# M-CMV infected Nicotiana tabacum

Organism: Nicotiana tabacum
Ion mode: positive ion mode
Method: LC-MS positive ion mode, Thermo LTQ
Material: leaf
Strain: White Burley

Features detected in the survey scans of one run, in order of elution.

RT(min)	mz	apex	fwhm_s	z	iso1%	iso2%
1.68	340.2	3.9e4	2	1	22	11
1.68	213.1	1.4e4	6	-	-	-
1.68	484.1	9.0e3	2	1	32	-
1.69	211.0	3.7e4	2	-	-	-
1.69	374.2	1.3e4	4	-	-	-
1.70	366.1	5.4e4	4	1	30	-
1.70	100.1	3.1e4	2	-	-	-
1.70	234.1	3.1e4	4	-	-	-
1.70	333.4	1.4e4	3	-	-	-
1.70	284.2	1.2e4	2	-	-	-
1.70	459.2	1.2e4	3	1	38	-
1.70	478.2	9.0e3	4	1	49	-
1.71	326.2	1.7e4	2	-	-	-
1.71	238.2	3.7e4	2	-	-	-
1.73	358.2	4.5e4	1	1	16	9
1.73	317.1	1.3e4	3	-	-	-
1.73	322.2	1.1e4	2	-	-	-
1.73	372.2	9.6e3	2	-	-	-
1.74	538.3	2.7e4	2	1	34	16
1.74	206.1	2.7e4	5	-	-	-
1.74	134.1	2.2e4	4	-	-	-
1.74	320.1	2.0e4	2	1	27	-
1.74	325.3	1.2e4	2	-	-	-
1.74	363.3	1.0e4	2	-	-	-
1.74	335.3	1.3e4	2	-	-	-
1.74	330.2	1.0e4	2	-	-	-
1.74	403.7	8.8e3	2	-	-	-
1.75	383.3	1.5e4	2	1	27	-
1.76	392.2	2.0e4	2	1	32	-
1.76	103.1	1.3e4	16	-	-	-
1.76	80.2	1.1e4	11	-	-	-
1.76	162.1	1.6e4	6	-	-	-
1.76	352.2	1.1e4	4	-	-	-
1.76	536.2	8.8e3	13	-	-	-
1.77	275.2	5.2e4	2	1	19	-
1.77	209.3	3.7e4	2	-	-	-
1.77	262.2	1.4e4	2	-	-	-
1.77	306.2	1.2e4	2	-	-	-
1.77	296.0	9.4e3	5	-	-	-
1.77	361.4	9.3e3	3	-	-	-
1.78	128.1	1.3e4	2	-	-	-
1.78	308.3	1.1e4	3	-	-	-
1.79	114.1	1.6e4	11	-	-	-
1.79	318.1	1.5e4	2	-	-	-
1.79	281.2	3.5e4	2	-	-	-
1.79	184.1	3.2e4	4	-	-	-
1.82	237.0	4.8e4	3	-	-	-
1.82	190.1	2.1e4	3	-	-	-
1.82	492.0	2.1e4	2	1	50	20
1.82	319.1	1.9e4	2	-	-	-
1.82	307.1	1.2e4	3	-	-	-
1.82	251.2	8.5e3	11	-	-	-
1.82	335.3	2.1e4	2	-	-	-
1.82	328.3	1.2e4	2	-	-	-
1.83	286.2	3.6e4	2	-	-	-
1.83	382.1	1.0e4	2	-	-	-
1.84	301.3	1.4e4	12	-	-	-
1.84	317.1	1.1e4	4	-	-	-
1.84	177.1	1.0e4	4	-	-	-
1.84	404.3	8.8e3	4	1	39	29
1.85	201.0	2.7e4	3	-	-	-
1.85	219.2	1.3e4	4	-	-	-
1.85	627.5	1.1e4	2	1	40	-
1.86	162.2	2.0e4	4	-	-	-
1.87	282.2	3.1e4	2	-	-	-
1.87	364.2	2.5e4	2	-	-	-
1.87	257.1	1.0e4	4	-	-	-
1.88	302.3	4.7e4	2	-	-	-
1.88	298.0	4.6e4	2	1	17	-
1.88	481.3	2.2e4	2	1	28	-
1.88	305.1	2.2e4	7	-	-	-
1.88	369.2	9.8e3	4	-	-	-
1.88	485.5	3.2e4	1	1	29	10
1.88	454.1	2.2e4	1	-	-	-
1.88	451.1	1.9e4	2	-	-	-
1.88	313.3	1.3e4	1	-	-	-
1.88	455.3	1.2e4	3	-	-	-
1.88	382.3	1.1e4	2	-	-	-
1.88	248.2	1.0e4	5	-	-	-
1.88	308.2	1.0e4	2	-	-	-
1.89	452.1	5.0e4	2	1	43	-
1.89	370.3	2.6e4	2	-	-	-
1.89	457.3	2.4e4	2	1	30	-
1.89	521.4	2.3e4	1	1	27	-
1.89	247.2	1.5e4	4	-	-	-
1.89	446.2	1.2e4	2	1	36	-
1.89	745.3	1.2e4	2	-	-	-
1.89	246.1	1.1e4	5	-	-	-
1.89	572.5	1.1e4	2	-	-	-
1.89	537.4	1.1e4	3	-	-	-
1.89	746.2	9.5e3	1	-	-	-
1.89	564.3	8.7e3	3	-	-	-
1.89	440.0	8.6e3	3	-	-	-
1.89	343.1	4.8e4	2	-	-	-
1.89	170.2	2.7e4	3	-	-	-
1.89	743.3	2.5e4	2	-	-	-
1.89	194.2	2.3e4	2	-	-	-
1.89	245.2	2.0e4	2	-	-	-
1.89	342.1	1.8e4	2	-	-	-
1.89	449.3	1.5e4	2	-	-	-
